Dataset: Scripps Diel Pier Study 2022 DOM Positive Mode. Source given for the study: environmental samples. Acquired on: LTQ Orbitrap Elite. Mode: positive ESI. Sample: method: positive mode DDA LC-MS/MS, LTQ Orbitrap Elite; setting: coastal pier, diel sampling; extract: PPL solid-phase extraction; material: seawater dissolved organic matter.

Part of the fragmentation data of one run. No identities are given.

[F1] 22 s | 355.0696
<pre>
	52.029=6
	52.935=5
	59.963=5
	60.017=6
	62.942=5
	73.046=7
	91.057=100
	94.025=6
	101.006=7
	122.111=7
	139.991=6
	161.990=6
	169.048=6
	175.991=7
	196.042=7
	268.977=33
	269.984=6
	285.008=64
	286.988=41
	303.020=52
	304.998=10
	355.069=87
</pre>

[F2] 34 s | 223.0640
<pre>
	58.062=4
	65.087=5
	65.093=5
	89.931=6
	135.080=5
	163.075=8
	165.092=6
	166.033=6
	177.055=8
	177.092=15
	177.128=9
	195.066=6
	195.083=6
	200.162=6
	205.051=6
	205.085=11
	205.123=9
	207.034=9
	223.061=100
</pre>

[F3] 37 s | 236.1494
<pre>
	192.056=5
	200.062=3
	216.057=4
	220.052=3
	224.062=4
	236.146=100
</pre>

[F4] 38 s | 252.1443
<pre>
	63.038=45
	178.086=75
	192.101=96
	224.114=47
	234.112=100
	234.131=47
</pre>

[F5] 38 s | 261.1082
<pre>
	95.085=82
	217.134=29
	229.097=52
	243.112=100
</pre>

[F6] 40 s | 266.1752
<pre>
	178.086=1
	234.111=1
	247.143=1
	248.090=1
	248.128=3
	248.147=1
	248.167=1
	266.176=100
</pre>

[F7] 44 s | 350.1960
<pre>
	96.964=1
	199.074=1
	286.111=1
	288.163=1
	290.141=1
	302.841=1
	304.084=1
	304.122=1
	306.175=1
	306.208=1
	332.079=1
	332.116=2
	332.153=2
	332.189=2
	333.109=1
	350.197=100
</pre>

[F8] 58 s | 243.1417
<pre>
	100.112=1
	131.085=1
	149.096=1
	187.076=1
	197.092=1
	197.131=1
	201.089=1
	201.124=1
	215.070=1
	215.106=1
	225.088=1
	225.125=1
	243.140=100
</pre>

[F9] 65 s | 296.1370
<pre>
	127.135=1
	165.091=1
	176.128=2
	180.102=9
	188.069=1
	190.108=1
	210.058=1
	232.061=1
	232.098=2
	235.108=1
	237.087=1
	238.108=1
	250.071=1
	250.109=2
	250.146=2
	251.105=1
	260.129=1
	278.066=2
	278.099=6
	278.143=2
	279.099=2
	296.139=100
</pre>

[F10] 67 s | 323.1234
<pre>
	117.055=2
	199.076=1
	219.149=2
	249.087=1
	260.093=1
	261.124=4
	263.104=2
	277.082=3
	277.118=6
	278.103=2
	279.098=1
	279.135=2
	279.173=1
	287.104=2
	291.098=2
	295.096=1
	295.130=2
	305.079=3
	305.115=16
	305.150=5
	306.094=2
	323.126=100
</pre>

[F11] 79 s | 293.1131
<pre>
	175.075=1
	182.081=1
	231.113=2
	232.098=1
	233.094=1
	245.114=1
	247.110=3
	248.092=1
	248.129=2
	249.088=1
	249.123=12
	249.161=1
	251.105=1
	261.123=3
	265.085=1
	265.119=3
	275.064=2
	275.104=13
	275.139=6
	276.083=2
	276.125=1
	293.115=100
</pre>

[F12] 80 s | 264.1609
<pre>
	103.038=2
	134.081=2
	144.065=54
	172.060=1
	190.071=12
	204.065=1
	218.079=1
	236.091=1
	236.128=1
	246.075=1
	246.112=3
	264.159=100
</pre>

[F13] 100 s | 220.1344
<pre>
	174.090=1
	192.064=1
	192.101=1
	202.084=1
	202.121=1
	220.132=100
</pre>

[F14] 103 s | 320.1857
<pre>
	116.071=1
	230.156=1
	258.151=1
	260.095=1
	274.070=1
	274.112=1
	275.105=1
	275.140=1
	276.164=1
	292.122=1
	302.070=1
	302.110=2
	302.140=1
	303.100=1
	303.135=1
	320.187=100
</pre>

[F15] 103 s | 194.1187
<pre>
	135.043=1
	148.075=1
	148.111=1
	152.070=1
	162.055=1
	166.049=1
	166.086=2
	176.034=1
	176.069=2
	176.106=2
	194.117=100
</pre>

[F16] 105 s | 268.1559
<pre>
	178.086=1
	194.080=1
	204.064=1
	206.080=1
	208.059=1
	208.096=1
	208.133=1
	222.075=2
	222.111=2
	222.148=1
	224.118=1
	232.060=1
	232.096=2
	240.085=1
	240.102=1
	250.071=3
	250.106=14
	250.140=1
	268.154=100
</pre>

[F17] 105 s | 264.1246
<pre>
	85.028=1
	202.087=1
	218.079=2
	218.116=2
	220.096=1
	220.134=1
	228.103=1
	232.097=1
	236.092=1
	236.129=1
	246.074=2
	246.111=10
	246.150=1
	247.035=1
	247.108=1
	264.122=100
</pre>

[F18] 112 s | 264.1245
<pre>
	85.030=1
	204.066=1
	204.102=1
	205.052=1
	218.079=1
	218.116=2
	222.110=1
	236.091=1
	236.125=1
	245.128=1
	246.077=2
	246.111=11
	246.144=1
	247.110=1
	264.122=100
</pre>

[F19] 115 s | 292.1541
<pre>
	110.096=1
	204.102=1
	218.082=1
	218.118=1
	228.103=1
	232.063=1
	232.093=1
	246.074=1
	246.109=2
	247.109=1
	248.091=1
	248.128=1
	259.126=1
	264.083=1
	264.121=1
	274.073=1
	274.105=5
	274.144=3
	275.106=1
	275.139=1
	292.156=100
</pre>

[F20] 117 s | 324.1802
<pre>
	216.103=1
	220.098=1
	232.098=1
	234.114=1
	260.090=1
	260.130=1
	262.105=1
	264.085=1
	278.099=3
	279.102=1
	279.136=1
	288.085=2
	288.126=1
	296.113=1
	305.114=1
	305.150=1
	306.100=5
	306.139=3
	306.174=1
	307.095=1
	307.131=2
	324.183=100
</pre>

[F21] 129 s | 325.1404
<pre>
	235.110=1
	251.105=1
	261.123=2
	262.107=2
	263.141=2
	265.084=1
	265.119=2
	279.101=2
	279.136=6
	280.119=2
	281.152=1
	289.118=3
	290.105=1
	293.112=2
	297.114=1
	306.138=1
	307.095=5
	307.131=20
	307.168=2
	308.110=3
	310.154=2
	325.142=100
</pre>

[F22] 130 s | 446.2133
<pre>
	286.177=6
	319.118=6
	337.092=7
	342.201=34
	347.076=8
	347.113=13
	365.084=13
	365.119=11
	375.106=9
	382.137=7
	383.096=7
	383.130=8
	384.213=44
	386.136=6
	393.076=9
	393.120=11
	400.151=10
	411.090=7
	411.131=9
	428.138=14
	428.186=13
	446.219=100
</pre>

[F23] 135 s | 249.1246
<pre>
	203.120=1
	221.095=1
	221.129=1
	231.077=1
	231.113=10
	231.145=1
	232.096=1
	249.123=100
</pre>

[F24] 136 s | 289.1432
<pre>
	83.049=3
	111.044=19
	123.043=2
	133.101=3
	145.065=2
	159.080=2
	161.096=2
	171.080=2
	187.074=2
	205.085=9
	227.082=2
	245.093=3
	245.129=2
	245.164=3
	257.129=3
	261.125=3
	271.034=3
	271.045=2
	271.071=100
	271.106=3
	271.135=3
	272.074=5
</pre>

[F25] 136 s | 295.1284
<pre>
	215.081=1
	231.113=5
	233.092=5
	233.127=2
	234.112=1
	235.110=1
	249.089=1
	249.124=5
	250.107=2
	251.139=2
	253.118=1
	259.074=1
	259.109=3
	263.102=1
	267.100=1
	267.135=1
	277.083=6
	277.119=32
	277.155=1
	278.101=2
	278.140=1
	295.130=100
</pre>

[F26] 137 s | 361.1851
<pre>
	241.086=18
	245.080=11
	269.081=11
	269.117=16
	271.105=11
	287.092=15
	297.112=21
	299.136=14
	301.115=19
	315.094=26
	315.132=45
	317.113=21
	317.149=29
	319.125=20
	325.113=18
	329.111=12
	333.107=27
	333.145=36
	343.092=55
	343.128=100
	343.164=39
	344.112=20
</pre>

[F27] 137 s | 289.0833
<pre>
	111.044=1
	162.091=1
	215.104=1
	227.082=1
	243.105=1
	243.111=1
	244.097=1
	245.093=1
	245.130=1
	245.164=2
	257.128=1
	261.126=1
	271.034=1
	271.047=1
	271.071=53
	271.106=2
	271.142=1
	289.083=100
</pre>

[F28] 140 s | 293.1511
<pre>
	205.099=1
	231.113=1
	231.148=1
	233.095=1
	247.107=2
	247.145=1
	248.092=1
	248.127=1
	249.124=1
	249.158=1
	251.104=1
	257.130=1
	261.087=1
	261.122=3
	265.119=2
	265.152=1
	274.935=1
	275.102=8
	275.138=12
	276.086=1
	276.122=1
	293.149=100
</pre>

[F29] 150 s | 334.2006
<pre>
	270.113=1
	288.088=1
	288.126=1
	289.120=1
	302.121=1
	306.137=1
	316.129=4
	316.160=1
	317.114=1
	317.151=1
	334.202=100
</pre>

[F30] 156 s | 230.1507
<pre>
	198.148=1
	202.085=1
	202.121=1
	230.151=100
</pre>

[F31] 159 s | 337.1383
<pre>
	243.138=1
	247.144=1
	261.123=1
	275.141=1
	291.135=1
	293.151=1
	305.113=5
	305.147=1
	319.130=5
	319.167=2
	337.141=100
</pre>

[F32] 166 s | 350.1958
<pre>
	332.185=2
	350.196=100
</pre>

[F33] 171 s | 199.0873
<pre>
	165.069=1
	169.064=3
	170.059=2
	170.954=1
	171.080=1
	174.046=1
	179.048=2
	187.053=7
	189.070=1
	193.064=10
	199.086=100
</pre>

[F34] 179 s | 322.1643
<pre>
	276.161=1
	304.120=1
	304.156=1
	304.192=1
	322.166=100
</pre>

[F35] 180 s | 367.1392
<pre>
	68.067=25
	69.072=24
	79.971=23
	119.894=22
	169.130=23
	185.046=23
	192.984=24
	195.065=27
	221.168=23
	247.069=27
	253.119=25
	307.135=25
	335.123=55
	349.143=100
	349.177=76
</pre>

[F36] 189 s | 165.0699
<pre>
	119.085=1
	123.080=1
	137.059=1
	137.096=1
	147.080=1
	165.069=100
</pre>

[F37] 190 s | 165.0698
<pre>
	119.085=1
	123.080=1
	137.059=1
	137.096=1
	147.080=1
	165.069=100
</pre>

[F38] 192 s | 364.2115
<pre>
	76.030=1
	121.064=1
	195.076=2
	251.271=1
	275.051=2
	300.124=1
	318.133=3
	328.116=1
	346.129=3
	346.166=2
	346.203=1
	347.126=1
	364.212=100
</pre>

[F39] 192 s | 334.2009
<pre>
	316.158=1
	334.201=100
</pre>

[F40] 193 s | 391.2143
<pre>
	62.999=18
	75.881=18
	76.916=18
	115.900=17
	145.044=20
	181.782=19
	260.052=26
	311.186=39
	317.150=29
	331.128=35
	345.112=21
	345.148=37
	345.186=20
	347.160=31
	347.197=19
	359.162=35
	373.141=100
	373.173=93
</pre>

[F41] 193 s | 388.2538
<pre>
	91.919=4
	119.899=4
	342.136=7
	352.171=4
	370.135=13
	370.171=17
	388.248=100
</pre>

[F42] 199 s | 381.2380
<pre>
	95.085=1
	105.070=3
	109.101=1
	118.050=1
	119.085=3
	201.163=2
	229.158=5
	246.184=11
	293.972=1
	363.155=1
	363.193=1
	363.229=1
	381.241=100
</pre>

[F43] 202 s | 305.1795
<pre>
	84.985=19
	91.967=16
	99.080=21
	176.791=18
	205.098=16
	243.159=24
	245.092=58
	245.129=16
	259.109=16
	261.124=24
	261.160=15
	263.105=22
	273.088=25
	273.123=57
	273.159=15
	277.121=36
	277.156=16
	287.103=32
	287.140=100
</pre>

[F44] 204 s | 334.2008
<pre>
	316.189=1
	334.201=100
</pre>

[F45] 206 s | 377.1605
<pre>
	59.033=14
	83.934=19
	108.117=17
	119.083=18
	149.135=17
	155.070=28
	168.053=17
	197.852=16
	224.119=16
	249.296=17
	315.171=21
	317.149=25
	331.130=28
	333.184=21
	339.795=17
	345.144=57
	359.123=31
	359.159=100
	359.201=21
</pre>

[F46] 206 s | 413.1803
<pre>
	52.947=3
	82.983=3
	84.115=3
	126.054=3
	261.782=3
	339.201=4
	342.092=3
	367.157=5
	369.175=3
	385.140=5
	385.180=4
	395.181=7
	413.180=100
</pre>

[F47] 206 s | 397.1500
<pre>
	69.035=59
	71.101=57
	340.929=73
	345.880=65
	359.190=64
	367.675=100
</pre>

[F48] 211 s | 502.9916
<pre>
	60.906=46
	71.985=45
	79.937=42
	123.915=42
	152.863=48
	192.050=45
	226.069=44
	275.992=44
	318.768=45
	331.119=52
	402.053=52
	449.208=52
	485.200=100
</pre>

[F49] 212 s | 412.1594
<pre>
	55.926=13
	145.865=15
	239.130=15
	321.789=14
	338.195=100
	348.105=14
	348.149=16
	352.136=15
	366.230=25
	394.145=30
	394.181=28
	394.222=35
</pre>

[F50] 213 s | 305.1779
<pre>
	59.969=6
	86.048=6
	142.076=6
	150.812=6
	152.034=7
	166.965=6
	171.094=6
	183.876=7
	225.883=7
	243.160=11
	245.091=100
	245.130=10
	254.762=6
	259.146=13
	273.089=8
	273.123=28
	275.197=6
	277.086=6
	277.122=17
	277.157=10
	287.105=15
	287.138=86
</pre>

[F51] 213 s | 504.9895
<pre>
	61.948=11
	101.133=12
	142.855=12
	180.102=21
	197.239=21
	269.833=13
	318.022=13
	338.161=100
	364.143=28
	382.150=25
	459.168=22
	486.241=13
	487.207=42
</pre>

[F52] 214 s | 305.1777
<pre>
	58.002=20
	60.973=18
	69.077=17
	90.907=25
	104.055=23
	143.097=22
	145.136=21
	244.006=22
	245.091=60
	259.145=34
	263.102=35
	273.123=32
	277.117=35
	285.154=50
	287.103=38
	287.139=100
</pre>

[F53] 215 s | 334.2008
<pre>
	316.190=2
	334.200=100
</pre>

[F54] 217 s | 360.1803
<pre>
	342.143=1
	360.182=100
</pre>

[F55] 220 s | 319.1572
<pre>
	273.123=69
	301.119=100
	301.155=56
</pre>

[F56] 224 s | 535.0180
<pre>
	71.961=34
	74.017=30
	80.978=30
	113.872=36
	124.074=30
	158.875=29
	165.060=33
	168.101=31
	191.775=30
	231.936=36
	276.847=36
	355.037=33
	355.150=92
	375.161=66
	379.250=33
	415.141=56
	431.154=35
	433.863=36
	448.951=29
	488.201=51
	516.194=100
	517.166=38
</pre>

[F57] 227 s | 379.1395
<pre>
	53.895=6
	65.955=6
	72.950=7
	76.909=7
	77.015=6
	95.084=6
	200.000=7
	265.955=8
	281.149=29
	288.286=7
	319.126=10
	329.114=7
	333.114=9
	333.146=29
	333.182=9
	347.124=31
	347.162=100
	361.137=17
	361.178=31
	361.216=13
	376.769=8
</pre>

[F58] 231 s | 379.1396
<pre>
	75.890=4
	87.870=3
	115.122=3
	117.952=3
	157.864=5
	209.999=3
	304.307=3
	317.140=4
	319.125=7
	319.165=6
	326.406=3
	333.146=6
	339.748=4
	347.122=9
	347.158=64
	361.104=5
	361.139=8
	361.176=13
	361.213=5
	361.752=4
	373.088=3
	379.144=100
</pre>

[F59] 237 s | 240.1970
<pre>
	84.080=1
	124.075=1
	166.085=1
	180.101=1
	194.153=1
	208.097=1
	222.112=1
	240.195=100
</pre>

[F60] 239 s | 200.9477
<pre>
	172.953=3
	176.062=4
	177.069=30
	189.070=2
	191.085=1
	195.080=7
	200.948=100
</pre>

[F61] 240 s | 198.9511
<pre>
	165.070=1
	169.065=3
	170.955=3
	174.046=1
	175.054=1
	179.049=2
	187.054=8
	189.070=1
	193.065=12
	198.950=100
</pre>

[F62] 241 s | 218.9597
<pre>
	191.084=22
	195.023=16
	200.948=100
	204.093=21
	209.038=47
	213.033=17
</pre>

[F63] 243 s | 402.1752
<pre>
	79.975=20
	90.008=18
	129.915=18
	129.925=20
	155.879=17
	221.181=21
	236.148=100
	240.734=17
	248.048=23
	260.095=19
	274.310=30
	313.074=20
	361.240=19
	364.732=20
	384.150=69
</pre>
